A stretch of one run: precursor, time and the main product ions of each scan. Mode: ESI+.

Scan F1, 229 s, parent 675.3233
large, above 50% of base peak | 269.1912
medium, 10-50% | 315.1935 / 287.2014 / 270.1942 / 297.1823 / 333.2063 / 251.1785 / 316.1999 / 288.2040 / 365.0998

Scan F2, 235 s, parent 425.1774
large, above 50% of base peak | 425.1777
medium, 10-50% | 203.0543 / 365.1041 / 261.0262 / 201.0065 / 185.0428
small, below 10% | 120.0819 / 243.0132 / 273.0262 / 263.1314

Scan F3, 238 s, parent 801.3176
large, above 50% of base peak | 801.3149 / 433.0947
medium, 10-50% | 389.1050 / 391.2112 / 757.3294
small, below 10% | 622.0318 / 181.0851 / 434.0974 / 365.1168 / 643.9988

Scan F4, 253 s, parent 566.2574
large, above 50% of base peak | 566.2571 / 506.2356
medium, 10-50% | 507.2400
small, below 10% | 508.2398 / 344.1823 / 509.2486

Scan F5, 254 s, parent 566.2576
large, above 50% of base peak | 566.2568 / 506.2359
medium, 10-50% | 507.2388
small, below 10% | 508.2404 / 344.1844 / 299.2114

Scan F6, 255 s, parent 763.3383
large, above 50% of base peak | 317.2099 / 289.2164 / 271.2041
medium, 10-50% | 335.2214 / 249.0608 / 299.2005 / 127.0381 / 253.1910 / 259.2087 / 231.0516

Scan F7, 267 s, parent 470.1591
large, above 50% of base peak | 182.0263 / 238.0887 / 220.0795
medium, 10-50% | 323.1052 / 395.1253 / 192.0985 / 222.0944
small, below 10% | 239.0919 / 324.1094 / 84.0465

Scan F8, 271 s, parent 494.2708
large, above 50% of base peak | 494.2703
small, below 10% | 491.7623 / 265.0349 / 215.1347

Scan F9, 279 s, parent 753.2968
large, above 50% of base peak | 753.2924
medium, 10-50% | 421.0963 / 709.2992 / 422.1014 / 129.0528
small, below 10% | 403.0827 / 365.1004 / 710.3113 / 602.0330 / 729.9370

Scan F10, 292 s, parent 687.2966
large, above 50% of base peak | 269.0919
medium, 10-50% | 352.1280 / 251.0818
small, below 10% | 486.2021 / 370.1395 / 441.1759 / 252.0874 / 225.0657 / 622.0297 / 270.1020

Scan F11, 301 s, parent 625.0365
large, above 50% of base peak | 622.0287
medium, 10-50% | 623.0320 / 540.0066
small, below 10% | 477.9897 / 558.0170 / 393.9706 / 475.9941 / 455.9876

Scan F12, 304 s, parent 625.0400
large, above 50% of base peak | 622.0284
medium, 10-50% | 623.0322 / 540.0060
small, below 10% | 477.9894 / 558.0167 / 475.9939 / 393.9712 / 455.9872

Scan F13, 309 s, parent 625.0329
large, above 50% of base peak | 622.0287
medium, 10-50% | 623.0317 / 540.0060
small, below 10% | 477.9889 / 558.0157 / 393.9713 / 475.9936 / 455.9872

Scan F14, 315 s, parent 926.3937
large, above 50% of base peak | 269.0916
medium, 10-50% | 515.2286 / 398.1505 / 270.0947 / 251.0813 / 431.1446 / 560.2503 / 417.1579 / 516.2339
small, below 10% | 722.2981

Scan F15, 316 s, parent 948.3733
large, above 50% of base peak | 948.3756
medium, 10-50% | 762.3010
small, below 10% | 763.2933 / 134.9984

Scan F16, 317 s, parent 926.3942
large, above 50% of base peak | 269.0922
medium, 10-50% | 515.2281 / 251.0824 / 270.0990 / 431.1446 / 398.1533 / 516.2311
small, below 10% | 677.2771 / 560.2542 / 723.3074

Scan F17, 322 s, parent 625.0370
large, above 50% of base peak | 622.0286
medium, 10-50% | 623.0316 / 540.0062
small, below 10% | 477.9891 / 558.0169 / 475.9934 / 393.9704 / 455.9870

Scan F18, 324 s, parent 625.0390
large, above 50% of base peak | 622.0287
medium, 10-50% | 623.0317 / 540.0063
small, below 10% | 477.9895 / 558.0180 / 475.9944 / 393.9714 / 455.9869

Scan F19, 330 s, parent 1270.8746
large, above 50% of base peak | 1269.2089 / 1268.8781
medium, 10-50% | 260.1236 / 1268.5361 / 530.2653 / 120.0821 / 1248.5599 / 1270.8817
small, below 10% | 318.1806 / 1247.8966

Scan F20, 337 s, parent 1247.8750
large, above 50% of base peak | 1247.8718
medium, 10-50% | 260.1267 / 1245.1937 / 1244.8811 / 1245.8707 / 530.2658 / 1238.8646 / 70.0657 / 1244.5854 / 1222.5365

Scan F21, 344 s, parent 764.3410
large, above 50% of base peak | 269.0918
medium, 10-50% | 251.0813 / 270.0934 / 225.0671 / 388.1628 / 398.1472
small, below 10% | 518.2112 / 515.2340 / 417.1603 / 389.1697

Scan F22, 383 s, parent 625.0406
large, above 50% of base peak | 622.0283
medium, 10-50% | 623.0316 / 540.0060
small, below 10% | 477.9891 / 558.0177 / 393.9701 / 475.9945 / 455.9869

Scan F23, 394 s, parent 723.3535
large, above 50% of base peak | 723.3551 / 679.3679
medium, 10-50% | 680.3717
small, below 10% | 407.1212 / 184.0729 / 451.1196 / 389.1025 / 681.3797 / 637.3693 / 638.3578

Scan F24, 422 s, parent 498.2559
large, above 50% of base peak | 437.2053
medium, 10-50% | 498.2556 / 167.9804 / 184.0728 / 438.2076
small, below 10% | 124.9380 / 216.9845 / 455.2114 / 185.9890 / 104.1081

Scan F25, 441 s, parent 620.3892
large, above 50% of base peak | 540.0062
medium, 10-50% | 477.9893 / 558.0166 / 475.9940 / 393.9714 / 455.9876 / 541.0078 / 413.9781 / 415.9725 / 331.9542

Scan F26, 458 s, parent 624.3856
large, above 50% of base peak | 622.0287
medium, 10-50% | 540.0065
small, below 10% | 477.9906 / 558.0170 / 393.9714 / 475.9938 / 455.9883

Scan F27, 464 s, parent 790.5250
large, above 50% of base peak | 184.0731
medium, 10-50% | 491.3737 / 613.4820 / 605.5461
small, below 10% | 631.4933 / 492.3759 / 337.2705 / 531.4102 / 185.0759 / 788.6234

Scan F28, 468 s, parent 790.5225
large, above 50% of base peak | 184.0730
medium, 10-50% | 491.3716 / 613.4813
small, below 10% | 631.4947 / 605.5447 / 533.3813 / 531.4033 / 788.6183 / 283.0164 / 492.3800

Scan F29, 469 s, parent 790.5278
large, above 50% of base peak | 184.0731
medium, 10-50% | 491.3721 / 605.5482
small, below 10% | 613.4808 / 533.3813 / 283.0193 / 788.6121 / 631.4927 / 614.4899 / 185.0795

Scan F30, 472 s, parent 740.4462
large, above 50% of base peak | 479.3739
medium, 10-50% | 184.0737 / 480.3764 / 239.2360
small, below 10% | 121.1015 / 481.3777 / 740.4505 / 139.1120 / 167.1066 / 146.9827

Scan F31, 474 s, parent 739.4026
large, above 50% of base peak | 479.3729
medium, 10-50% | 184.0732 / 480.3745
small, below 10% | 121.1006 / 239.2388 / 313.2740 / 167.1051 / 139.1127 / 481.3778 / 241.1429

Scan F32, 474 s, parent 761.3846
large, above 50% of base peak | 184.0732
medium, 10-50% | 283.0184 / 501.3584 / 761.3868
small, below 10% | 502.3594 / 185.0771 / 415.2258 / 479.3731 / 86.0964 / 265.0067

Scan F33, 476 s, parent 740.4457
large, above 50% of base peak | 184.0730
medium, 10-50% | 479.3740 / 740.4433 / 480.3758 / 681.3728
small, below 10% | 146.9831 / 263.1592 / 121.0999 / 301.1631 / 239.2397

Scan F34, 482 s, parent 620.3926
large, above 50% of base peak | 540.0068
medium, 10-50% | 479.3736 / 477.9899 / 558.0153 / 393.9712 / 475.9935 / 455.9869 / 480.3779 / 413.9767 / 415.9725

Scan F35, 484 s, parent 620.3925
large, above 50% of base peak | 540.0063
medium, 10-50% | 477.9888 / 558.0175 / 475.9935 / 393.9704 / 455.9879 / 415.9724 / 413.9760 / 541.0052 / 331.9536

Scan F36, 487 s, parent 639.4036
large, above 50% of base peak | 639.4012
medium, 10-50% | 581.3563 / 582.3676 / 621.3897 / 563.3556 / 622.3916 / 497.4255
small, below 10% | 184.0727 / 547.3547 / 311.2969

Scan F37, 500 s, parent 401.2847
large, above 50% of base peak | 311.2966
medium, 10-50% | 399.3090 / 312.2968
small, below 10% | 117.9563 / 105.0712 / 313.2973 / 157.1053 / 145.0998

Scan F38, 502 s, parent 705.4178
large, above 50% of base peak | 184.0731
medium, 10-50% | 705.4184
small, below 10% | 702.4713 / 185.0764 / 521.3072 / 703.4677 / 506.4540 / 561.4146

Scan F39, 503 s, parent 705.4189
large, above 50% of base peak | 184.0731
medium, 10-50% | 705.4202 / 702.4709
small, below 10% | 185.0774 / 425.1756 / 506.4566 / 703.4735 / 521.3077 / 644.0125 / 195.0001

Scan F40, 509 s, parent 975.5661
large, above 50% of base peak | 975.5656
small, below 10% | 681.3427 / 697.3446 / 353.2651 / 644.0052 / 682.3548 / 698.3326 / 335.2550 / 184.0763 / 354.2713

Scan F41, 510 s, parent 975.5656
large, above 50% of base peak | 975.5640
small, below 10% | 353.2651 / 681.3485 / 697.3355 / 644.0098 / 813.5185 / 354.2697 / 698.3610 / 682.3687 / 699.3480

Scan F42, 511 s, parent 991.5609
large, above 50% of base peak | 991.5606
medium, 10-50% | 945.5116 / 973.5504 / 946.5280 / 974.5541 / 363.0900
small, below 10% | 905.4915 / 864.4784 / 740.3564 / 681.3458

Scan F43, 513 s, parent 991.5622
large, above 50% of base peak | 991.5580
medium, 10-50% | 945.5197 / 865.4521 / 973.5487 / 905.4896 / 946.5189 / 866.4612 / 906.4876 / 989.5478 / 974.5565

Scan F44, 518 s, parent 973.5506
large, above 50% of base peak | 973.5497
small, below 10% | 681.3483 / 695.3210 / 184.0729 / 811.4998 / 696.3314 / 682.3495 / 629.4594 / 349.2408 / 697.3618

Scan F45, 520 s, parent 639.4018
large, above 50% of base peak | 639.4039
medium, 10-50% | 581.3630 / 582.3646 / 283.2634
small, below 10% | 547.3379 / 489.2913 / 311.2954 / 475.2843 / 533.3277 / 637.3942

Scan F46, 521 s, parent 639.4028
large, above 50% of base peak | 639.4017
medium, 10-50% | 581.3594 / 582.3647
small, below 10% | 533.3234 / 547.3356 / 283.2621 / 489.3011 / 311.2945 / 548.3378 / 621.3789

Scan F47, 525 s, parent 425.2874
large, above 50% of base peak | 425.2878
small, below 10% | 184.0751 / 337.2008 / 133.0990

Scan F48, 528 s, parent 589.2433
large, above 50% of base peak | 589.2447
medium, 10-50% | 530.2314 / 529.2200
small, below 10% | 485.2361 / 531.2369 / 587.5515 / 489.3572 / 587.3275 / 471.2199 / 558.0170

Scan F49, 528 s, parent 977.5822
large, above 50% of base peak | 977.5840
small, below 10% | 975.5602 / 184.0717 / 683.3614 / 697.3485 / 836.5428 / 337.2694

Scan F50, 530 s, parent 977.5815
large, above 50% of base peak | 977.5812
medium, 10-50% | 975.5654
small, below 10% | 184.0713 / 697.3392 / 683.3630 / 815.5247 / 229.1401

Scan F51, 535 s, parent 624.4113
large, above 50% of base peak | 622.0287
medium, 10-50% | 540.0063
small, below 10% | 477.9899 / 558.0165 / 475.9936 / 393.9701 / 455.9870 / 624.4088

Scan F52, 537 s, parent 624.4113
large, above 50% of base peak | 622.0289
medium, 10-50% | 540.0062
small, below 10% | 477.9895 / 558.0184 / 475.9928 / 393.9707 / 565.3665 / 624.4103 / 455.9874

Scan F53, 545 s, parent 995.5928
large, above 50% of base peak | 995.5909
medium, 10-50% | 907.5059 / 977.5750 / 908.5071 / 993.5724 / 978.5925 / 683.3605 / 826.4570 / 909.4991 / 742.3740

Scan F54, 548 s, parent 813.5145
large, above 50% of base peak | 184.0732
medium, 10-50% | 813.5131
small, below 10% | 185.0763 / 519.2955 / 535.2872 / 146.9814 / 629.4786 / 753.4694 / 810.5985 / 811.6024

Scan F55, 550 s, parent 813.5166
large, above 50% of base peak | 184.0732
medium, 10-50% | 813.5112
small, below 10% | 185.0768 / 146.9821 / 810.5972 / 627.5299 / 811.4987 / 535.2898 / 811.6086 / 751.5264

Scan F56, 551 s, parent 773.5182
large, above 50% of base peak | 184.0733 / 597.4869
medium, 10-50% | 598.4911 / 491.3737 / 629.4792 / 613.4838
small, below 10% | 337.2729 / 352.1531 / 599.4938 / 180.1384

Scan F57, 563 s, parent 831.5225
large, above 50% of base peak | 831.5211 / 184.0732
medium, 10-50% | 829.5063 / 703.4020 / 653.4780 / 814.5166 / 813.5119 / 704.4088 / 578.3011 / 580.3203

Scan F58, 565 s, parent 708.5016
large, above 50% of base peak | 708.5024
small, below 10% | 184.0733 / 585.4096 / 482.3107 / 528.4399

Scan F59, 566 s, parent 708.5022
large, above 50% of base peak | 708.5021
small, below 10% | 482.3069

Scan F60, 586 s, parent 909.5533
large, above 50% of base peak | 305.9807
medium, 10-50% | 909.5472 / 283.0175 / 303.9841 / 306.9815 / 184.0748
small, below 10% | 681.3403 / 286.9900 / 838.5502 / 631.3406

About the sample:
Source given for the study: food metagenome
Instrument: maXis
Preparation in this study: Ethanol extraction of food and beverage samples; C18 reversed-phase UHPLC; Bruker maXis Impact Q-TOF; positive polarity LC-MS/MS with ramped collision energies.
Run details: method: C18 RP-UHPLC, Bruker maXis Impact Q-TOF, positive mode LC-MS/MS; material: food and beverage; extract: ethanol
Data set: Global Foodomics dataset 3500
Repository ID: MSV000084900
